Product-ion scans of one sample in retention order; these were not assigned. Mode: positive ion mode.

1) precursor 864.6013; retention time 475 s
	864.6007:100
	862.9187:25
	862.5843:28
	862.2490:21
	836.0831:4
	835.5802:5
	814.2197:2
	813.8848:2
	803.5526:2
	803.2208:2

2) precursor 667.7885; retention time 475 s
	667.7880:100
	664.4416:2
	649.4412:2
	649.1095:7
	648.7751:18
	648.4408:31
	648.1064:37
	647.7690:3

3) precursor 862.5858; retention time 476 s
	862.5836:100
	859.1002:7
	833.2332:6
	814.2205:7
	813.8860:13
	813.5507:11
	803.5582:9
	803.2226:13
	802.8860:10
	783.8749:8

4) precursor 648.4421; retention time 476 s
	648.4415:100
	409.2584:1

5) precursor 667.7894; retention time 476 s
	667.7891:100
	649.4459:2
	649.1121:6
	648.7769:15
	648.4411:25
	648.1071:32
	647.7672:2
	647.4376:1

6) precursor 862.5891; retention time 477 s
	862.5863:100
	859.1017:7
	814.2205:8
	813.8864:12
	813.5528:8
	803.5563:10
	803.2236:14
	802.8906:8
	783.8756:6
	157.0947:8

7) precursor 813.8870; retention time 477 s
	813.8867:100
	794.5331:4
	789.8691:4
	789.5310:4
	784.8750:5
	784.5438:9
	784.2104:17
	783.8748:25
	783.5390:17
	648.1048:3

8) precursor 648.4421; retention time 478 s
	648.4415:100
	447.2867:1
	438.2809:1

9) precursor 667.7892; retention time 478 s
	667.7897:100
	666.1108:1
	649.4437:2
	649.1100:6
	648.7758:11
	648.4417:21
	648.1075:23
	647.4307:1
	519.2556:1

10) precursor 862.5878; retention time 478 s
	862.5867:100
	859.1046:12
	814.2190:9
	813.8850:10
	813.5523:9
	803.8936:7
	803.5598:10
	803.2234:13
	802.8887:8
	157.0943:10

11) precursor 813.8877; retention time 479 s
	813.8859:100
	794.5442:4
	790.1974:4
	789.8668:4
	789.5323:4
	784.8769:6
	784.5439:12
	784.2067:17
	783.8730:24
	783.5399:21

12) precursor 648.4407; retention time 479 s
	648.4402:100
	447.2854:1
	117.0572:1

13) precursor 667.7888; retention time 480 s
	667.7883:100
	666.1114:1
	649.4432:1
	649.1105:4
	648.7742:9
	648.4400:16
	648.1049:16
	647.7723:1
	519.2571:1

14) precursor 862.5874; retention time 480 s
	862.5842:100
	859.0980:18
	833.2367:10
	813.8860:15
	813.5501:11
	803.5544:16
	803.2197:17
	802.8883:16
	783.8762:10
	157.0941:13

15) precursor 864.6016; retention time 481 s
	864.6008:100
	862.9195:10
	862.5846:11
	862.2500:8
	847.9097:1
	813.8906:1
	803.5551:1
	803.2186:2
	802.8875:1
	157.0942:1

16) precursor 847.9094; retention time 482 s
	847.9090:100
	822.5722:6
	822.2362:4
	802.8829:4
	799.5400:5
	799.2108:6
	784.2048:6
	783.8766:10
	783.5409:7
	685.4359:6

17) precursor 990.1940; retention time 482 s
	990.1936:100
	988.6870:14
	961.6744:6
	961.1722:13
	960.6713:16
	930.9626:6
	930.6300:6
	930.2945:5
	865.0991:4
	864.5994:5

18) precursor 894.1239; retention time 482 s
	894.1239:100
	865.6032:11
	865.1025:37
	864.6008:37
	847.9071:6
	847.5793:5
	833.8958:4
	833.5674:6
	833.2317:10
	832.8947:5

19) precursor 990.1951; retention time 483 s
	990.1938:100
	988.6850:14
	961.6697:4
	961.1728:9
	960.6693:13
	931.2945:3
	930.9646:6
	930.6343:7
	930.2938:4
	865.1073:4

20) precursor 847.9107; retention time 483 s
	847.9100:100
	822.5702:8
	802.8925:6
	799.5486:6
	799.2116:7
	784.5413:5
	784.2090:8
	783.8745:8
	783.5452:6
	685.4394:6

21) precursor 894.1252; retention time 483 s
	894.1255:100
	865.6060:9
	865.1033:24
	864.6029:30
	848.2457:5
	847.9070:7
	847.5762:5
	833.5659:7
	833.2334:8
	832.9006:8

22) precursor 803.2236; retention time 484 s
	803.2227:100
	800.2158:14
	799.8796:33
	799.5454:53
	799.2100:17
	784.5388:8
	784.2060:13
	783.8729:17
	783.5422:17
	779.8654:7

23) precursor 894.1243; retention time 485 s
	894.1239:100
	867.5878:4
	865.6049:5
	865.1029:14
	864.6006:16
	847.9089:4
	847.5735:4
	833.5703:7
	833.2343:8
	832.9006:7

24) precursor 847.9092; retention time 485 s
	847.9095:100
	822.9067:5
	822.5718:7
	803.2231:6
	799.2097:8
	784.5371:5
	784.2050:8
	783.8726:7
	783.5432:5
	685.4410:6

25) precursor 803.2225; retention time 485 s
	803.2218:100
	800.2127:11
	799.8792:27
	799.5435:47
	799.2103:12
	784.5407:7
	784.2064:8
	783.8738:17
	783.5390:14
	667.7892:5

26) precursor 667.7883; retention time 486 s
	667.7875:100
	648.7752:1
	648.4395:1
	648.1044:1
	380.2349:1
	117.0574:1

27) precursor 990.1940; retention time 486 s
	990.1927:100
	988.6796:7
	964.9888:2
	964.6497:3
	961.1713:2
	960.6730:2
	931.2990:4
	930.9640:5
	930.6316:7
	930.2933:4

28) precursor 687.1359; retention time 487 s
	687.1356:100
	685.4368:60
	668.7937:4
	668.4578:10
	668.1227:24
	667.7871:43
	667.4534:44
	667.1155:4
	666.7805:3

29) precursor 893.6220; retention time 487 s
	893.6210:100
	867.9235:4
	867.5882:6
	867.2542:6
	865.1001:4
	864.6011:6
	833.9005:4
	833.5675:6
	833.2307:7
	832.9014:5

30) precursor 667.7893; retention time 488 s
	667.7890:100
	648.1063:1
	447.2872:1
	117.0563:1

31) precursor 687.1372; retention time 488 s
	687.1362:100
	685.4381:50
	668.7876:3
	668.4582:9
	668.1224:18
	667.7891:34
	667.4537:37
	667.1161:2

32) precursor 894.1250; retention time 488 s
	894.1252:100
	867.9258:3
	867.5917:5
	867.2558:2
	865.1017:2
	864.6025:2
	833.9052:3
	833.5663:4
	833.2344:8
	832.9008:6

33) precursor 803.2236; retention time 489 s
	803.2224:100
	800.5503:5
	800.2145:12
	799.8800:22
	799.5454:35
	799.2101:12
	784.5416:7
	784.2056:7
	783.8746:8
	783.5439:9

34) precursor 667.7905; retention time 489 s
	667.7900:100
	438.2817:1
	409.2588:1
	389.2423:1
	117.0574:1

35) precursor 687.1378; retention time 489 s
	687.1375:100
	685.4388:49
	668.7920:2
	668.4588:7
	668.1236:16
	667.7902:29
	667.4554:32

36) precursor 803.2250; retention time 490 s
	803.2245:100
	800.2169:7
	799.8802:18
	799.5468:26
	799.2115:9
	784.5390:6
	784.2103:9
	783.8754:9
	783.5402:9
	667.4576:5

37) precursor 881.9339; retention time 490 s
	881.9344:100
	852.5811:6
	833.9082:5
	833.5709:11
	833.2368:12
	832.9000:7
	822.9081:6
	822.5731:8
	822.2391:5
	803.2192:5

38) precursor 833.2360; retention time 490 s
	833.2345:100
	830.8101:6
	830.5582:6
	813.5417:6
	803.8934:7
	803.5563:11
	803.2245:16
	802.8893:14
	783.5433:6
	685.4394:8

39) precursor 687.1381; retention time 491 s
	687.1374:100
	685.4382:81
	668.4570:7
	668.1246:14
	667.7897:25
	667.4561:26

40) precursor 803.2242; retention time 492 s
	803.2216:100
	800.2086:6
	799.8793:15
	799.5422:24
	799.2116:7
	784.5323:5
	784.2018:7
	783.8746:8
	783.5427:6
	667.7880:5

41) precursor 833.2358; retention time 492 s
	833.2346:100
	831.0658:7
	830.8141:6
	803.8929:8
	803.5604:14
	803.2221:18
	802.8876:14
	784.5344:6
	686.4392:8
	685.4363:16

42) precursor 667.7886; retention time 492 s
	667.7883:100
	447.2887:1

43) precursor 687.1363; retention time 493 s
	687.1351:61
	685.4368:100
	668.1220:6
	667.7886:11
	667.4530:13

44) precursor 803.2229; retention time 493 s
	803.2227:100
	799.8772:12
	799.5439:14
	799.2133:6
	784.5366:6
	784.2031:6
	783.8710:6
	783.5353:7
	779.5316:4
	667.7875:4

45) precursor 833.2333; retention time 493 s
	833.2327:100
	830.8104:10
	803.8900:14
	803.5551:18
	803.2214:26
	802.8882:15
	784.2025:7
	687.4520:7
	686.4399:21
	685.4377:56

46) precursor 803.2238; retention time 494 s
	803.2230:100
	800.2132:4
	799.8804:7
	799.5446:10
	799.2134:5
	784.5397:4
	784.2028:4
	783.5399:5
	779.8627:4
	779.5287:4

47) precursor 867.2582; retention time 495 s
	867.2579:100
	865.6076:15
	865.1077:9
	864.5971:10
	818.5568:7
	818.2248:5
	803.8926:5
	803.5561:6
	803.2253:11
	802.8916:6

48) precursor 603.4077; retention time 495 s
	603.4061:100
	601.5647:2
	590.0578:1
	520.2607:4
	519.2587:12
	268.9837:1
	186.9722:2
	172.9532:1
	157.0932:2
	104.9580:1

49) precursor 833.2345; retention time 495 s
	833.2344:100
	831.0590:8
	830.8177:7
	830.5567:8
	803.8897:10
	803.5565:19
	803.2234:27
	802.8874:19
	686.4402:31
	685.4382:77

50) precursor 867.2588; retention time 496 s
	867.2583:100
	865.6071:15
	865.1057:7
	864.5980:7
	818.8921:5
	818.5634:6
	803.8875:4
	803.5575:10
	803.2267:12
	802.8909:6

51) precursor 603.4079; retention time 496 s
	603.4063:100
	601.5615:2
	600.0779:2
	589.7338:1
	520.2639:6
	519.2573:17
	268.9833:2
	186.9706:3
	132.9557:2
	104.9557:1

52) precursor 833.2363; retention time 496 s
	833.2349:89
	831.3101:9
	831.0652:9
	803.8909:16
	803.5585:26
	803.2236:31
	802.8904:22
	687.4471:10
	686.4402:40
	685.4383:100

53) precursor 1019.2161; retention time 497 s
	1019.2159:100
	1017.7054:14
	990.7001:5
	990.1959:7
	989.6909:8
	965.3297:3
	964.9844:4
	964.6544:6
	964.3201:4
	958.0007:2

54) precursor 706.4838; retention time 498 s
	706.4840:100
	703.7134:10
	687.8065:10
	687.4722:30
	687.1363:48
	686.8010:58
	686.4631:7
	663.4524:11
	607.3893:10
	551.3258:8

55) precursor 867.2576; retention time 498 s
	867.2570:100
	865.6082:14
	865.0939:6
	864.5963:6
	818.5565:8
	818.2228:4
	803.8935:5
	803.5554:8
	803.2228:11
	802.8896:8

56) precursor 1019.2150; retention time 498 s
	1019.2142:100
	1017.7059:11
	990.6956:3
	990.1920:5
	989.6990:5
	965.3274:3
	964.9863:4
	964.6542:6
	964.3242:4
	958.0019:2

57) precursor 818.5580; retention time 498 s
	818.5583:100
	817.0474:7
	816.7969:10
	816.5460:10
	802.2839:7
	794.5366:8
	687.1373:7
	686.4381:9
	685.4352:21
	158.1260:20

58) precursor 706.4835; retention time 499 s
	706.4846:100
	703.7203:5
	687.8049:13
	687.4706:25
	687.1363:37
	686.8014:45
	686.4659:5
	663.4533:7
	607.3892:9
	551.3253:8

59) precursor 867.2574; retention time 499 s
	867.2583:100
	865.6073:21
	865.1025:8
	864.5961:8
	818.8964:6
	818.5594:9
	803.8862:7
	803.5548:10
	803.2197:10
	802.8879:8

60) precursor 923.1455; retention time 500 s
	923.1442:100
	920.9603:9
	920.6290:10
	920.2946:8
	901.6136:7
	901.2812:9
	900.9453:8
	867.5936:12
	867.2555:15
	866.9199:12

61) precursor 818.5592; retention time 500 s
	818.5571:100
	817.0479:12
	816.7955:10
	816.5486:11
	794.5399:9
	687.1342:6
	686.8027:7
	686.4382:12
	685.4368:35
	158.1260:18

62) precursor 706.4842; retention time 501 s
	706.4847:100
	688.1417:4
	687.8043:9
	687.4708:19
	687.1361:38
	686.8018:35
	686.4655:3
	663.4528:7
	607.3896:7
	551.3259:5

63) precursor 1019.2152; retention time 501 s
	1019.2151:100
	1017.7032:9
	990.1934:2
	989.6966:2
	964.9857:3
	964.6539:4
	964.3165:3
	958.3376:3
	901.6154:2
	901.2825:2

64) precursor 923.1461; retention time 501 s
	923.1453:100
	920.9641:9
	920.6281:10
	920.2957:8
	901.6151:8
	901.2781:9
	900.9445:7
	867.5916:9
	867.2567:11
	866.9218:10

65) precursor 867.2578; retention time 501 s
	867.2568:100
	865.6124:16
	864.5819:6
	818.5613:6
	818.2222:9
	803.8889:6
	803.5547:13
	803.2221:15
	802.8878:8
	685.4343:7

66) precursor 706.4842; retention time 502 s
	706.4838:100
	687.8043:8
	687.4716:17
	687.1359:32
	686.8026:29
	663.4529:7
	608.3903:3
	607.3917:6
	551.3246:6
	495.2614:3

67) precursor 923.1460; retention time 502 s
	923.1461:100
	920.9596:10
	920.6282:11
	920.2961:9
	901.6174:6
	901.2803:8
	900.9468:6
	867.5908:6
	867.2581:9
	866.9238:6

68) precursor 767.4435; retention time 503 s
	765.5190:11
	765.1869:10
	764.8526:11
	706.4829:9
	706.1487:7
	687.4453:13
	687.1368:7
	686.8009:6
	686.4408:48
	685.4366:100

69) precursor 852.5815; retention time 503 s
	852.5817:56
	822.2356:4
	803.5530:6
	803.2197:6
	802.8875:6
	687.4448:15
	686.4395:49
	685.4367:100
	186.9701:5

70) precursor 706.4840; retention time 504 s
	706.4835:100
	688.1379:3
	687.8049:6
	687.4709:14
	687.1359:27
	686.8008:31
	664.4606:2
	663.4549:5
	607.3929:5
	551.3257:4

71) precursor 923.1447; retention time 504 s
	923.1443:100
	921.2936:4
	920.9567:10
	920.6256:10
	920.2878:6
	901.6138:6
	901.2777:6
	900.9457:4
	867.2549:5
	866.9238:4

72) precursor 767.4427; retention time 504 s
	765.5159:9
	765.1855:12
	764.8505:9
	706.8165:8
	706.4841:12
	706.1481:10
	687.4472:13
	687.1375:10
	686.4391:49
	685.4363:100

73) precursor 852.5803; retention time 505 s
	852.5805:58
	822.5685:7
	822.2380:5
	803.8868:6
	803.5520:8
	803.2193:9
	802.8847:6
	687.4456:12
	686.4394:45
	685.4360:100

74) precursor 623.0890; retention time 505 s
	623.0883:100
	621.4122:2
	620.4261:1
	608.7371:2
	554.3599:1
	539.9932:2
	429.2824:1
	353.2212:1
	157.0941:1
	104.9557:1

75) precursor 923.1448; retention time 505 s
	923.1443:100
	921.2917:6
	920.9608:9
	920.6276:12
	920.2922:7
	901.9489:3
	901.6144:6
	901.2795:6
	900.9445:5
	867.2576:4

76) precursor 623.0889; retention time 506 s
	623.0876:100
	621.4213:2
	620.4202:1
	619.4276:1
	609.0732:2
	558.0107:1
	539.9976:2
	477.9788:1
	215.1405:1
	104.9574:1

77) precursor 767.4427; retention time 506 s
	765.5200:11
	765.1862:13
	764.8481:9
	706.8167:10
	706.4832:14
	706.1481:12
	687.4474:13
	687.1347:9
	686.4385:47
	685.4363:100

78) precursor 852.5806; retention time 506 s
	852.5791:59
	822.8997:5
	822.5681:7
	803.5507:6
	803.2156:7
	802.8854:6
	687.4436:11
	686.8004:4
	686.4400:44
	685.4363:100

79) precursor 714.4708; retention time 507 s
	688.4733:6
	688.1383:19
	687.8049:32
	687.4711:65
	687.1360:100
	686.8019:91

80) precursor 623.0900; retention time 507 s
	623.0885:100
	621.4161:3
	619.7613:1
	609.0728:1
	608.7404:1
	558.0178:1
	540.0018:3
	157.0951:2
	140.9469:1
	104.9548:1

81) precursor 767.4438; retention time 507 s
	765.5193:12
	765.1859:14
	706.8177:14
	706.4842:19
	706.1475:20
	687.4560:14
	687.1359:13
	686.7990:10
	686.4409:46
	685.4365:100

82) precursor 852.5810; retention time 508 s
	852.5823:73
	822.5726:8
	822.2392:6
	803.8889:8
	803.5563:11
	803.2191:10
	802.8912:8
	687.4454:13
	686.4402:47
	685.4368:100

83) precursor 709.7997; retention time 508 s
	707.4844:15
	707.2199:5
	707.1530:37
	706.8187:78
	706.4841:100
	706.1493:49
	687.8054:9
	687.4701:17
	687.1356:28
	686.8021:29

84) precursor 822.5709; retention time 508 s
	822.5695:100
	819.2249:18
	818.8907:33
	803.8926:15
	803.5572:25
	803.2207:32
	802.8892:32
	686.4394:15
	685.4365:34
	158.1254:16

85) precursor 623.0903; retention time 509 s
	623.0896:100
	621.4179:3
	609.0820:1
	608.7380:1
	558.0343:1
	540.0054:2
	477.9951:1
	157.0930:3
	104.9568:1
	99.0451:1

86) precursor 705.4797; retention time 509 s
	705.4786:100
	702.1448:13
	701.8148:7
	687.8055:15
	687.4744:34
	687.1382:64
	686.8026:56
	663.4553:11
	607.3911:10
	551.3272:7

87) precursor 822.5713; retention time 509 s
	822.5698:100
	819.2296:16
	818.8923:25
	818.5605:11
	803.8931:17
	803.5583:22
	803.2231:39
	802.8908:33
	685.4374:19
	158.1266:16

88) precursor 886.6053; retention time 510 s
	886.6053:100
	884.3638:12
	884.1135:13
	883.8673:12
	883.6079:9
	869.6027:7
	822.5723:6
	803.8932:6
	803.2222:9
	802.8866:9

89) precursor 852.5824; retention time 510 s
	852.5815:100
	822.9007:10
	822.5732:12
	822.2395:13
	803.8937:12
	803.5563:11
	803.2231:20
	802.8866:14
	686.4425:37
	685.4382:74

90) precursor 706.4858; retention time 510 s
	706.4846:100
	703.7225:1
	688.1388:1
	687.8043:3
	687.4720:5
	687.1358:10
	686.8022:10
	663.4577:1
	607.3908:1
	551.3270:1

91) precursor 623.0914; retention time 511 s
	623.0889:100
	621.4141:3
	620.4055:2
	619.7599:2
	540.0004:5
	477.9798:1
	268.9823:1
	184.8632:1
	157.0955:3
	104.9565:2

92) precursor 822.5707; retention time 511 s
	822.5703:100
	819.5584:15
	819.2246:12
	818.8955:19
	803.8889:15
	803.5577:23
	803.2224:31
	802.8896:28
	685.4375:12
	158.1260:15

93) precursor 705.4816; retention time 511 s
	705.4781:100
	703.7175:5
	702.1451:7
	687.8052:8
	687.4727:30
	687.1382:51
	686.8030:47
	663.4529:7
	607.3908:7
	447.2870:6

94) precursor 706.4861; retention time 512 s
	706.4858:100
	703.4750:1
	703.2262:1
	687.8059:2
	687.4734:3
	687.1378:6
	686.8046:6
	679.4612:1
	551.3320:1
	117.0575:1

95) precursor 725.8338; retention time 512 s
	725.8322:51
	724.2476:19
	723.9964:11
	707.1544:6
	706.8190:14
	706.4863:21
	706.1520:24
	687.4471:12
	686.4424:51
	685.4391:100

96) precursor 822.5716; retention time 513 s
	822.5722:100
	820.3043:10
	820.0536:10
	819.5549:12
	818.8931:15
	803.8860:11
	803.5566:20
	803.2224:30
	802.8904:22
	780.2698:10

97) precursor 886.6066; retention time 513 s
	886.6066:100
	884.6161:7
	884.3683:8
	884.1196:13
	883.8665:12
	883.6085:7
	837.9105:8
	822.5684:9
	803.2258:7
	706.4905:6

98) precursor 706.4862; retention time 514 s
	706.4860:100
	703.4756:1
	687.8065:1
	687.4720:2
	687.1392:4
	686.8040:4
	607.3928:1
	496.3262:1
	447.2909:1
	438.2832:1

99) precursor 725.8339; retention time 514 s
	725.8333:87
	724.2495:21
	723.9955:13
	707.1529:10
	706.8203:19
	706.4866:29
	706.1502:34
	687.4468:11
	686.4421:49
	685.4388:100

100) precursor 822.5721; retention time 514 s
	822.5714:100
	820.5539:12
	820.3037:12
	820.0542:10
	818.8945:16
	803.8950:12
	803.5581:20
	803.2255:33
	802.8870:23
	706.4822:11

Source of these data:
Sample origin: Paenibacillus
MS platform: impact HD
Preparation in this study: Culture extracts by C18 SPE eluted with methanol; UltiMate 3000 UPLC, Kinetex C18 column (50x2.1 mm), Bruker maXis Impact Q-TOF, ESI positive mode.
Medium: Nutrient Broth
Treatment: no additive
Time: 96 h
Material: bacterial culture extract
Data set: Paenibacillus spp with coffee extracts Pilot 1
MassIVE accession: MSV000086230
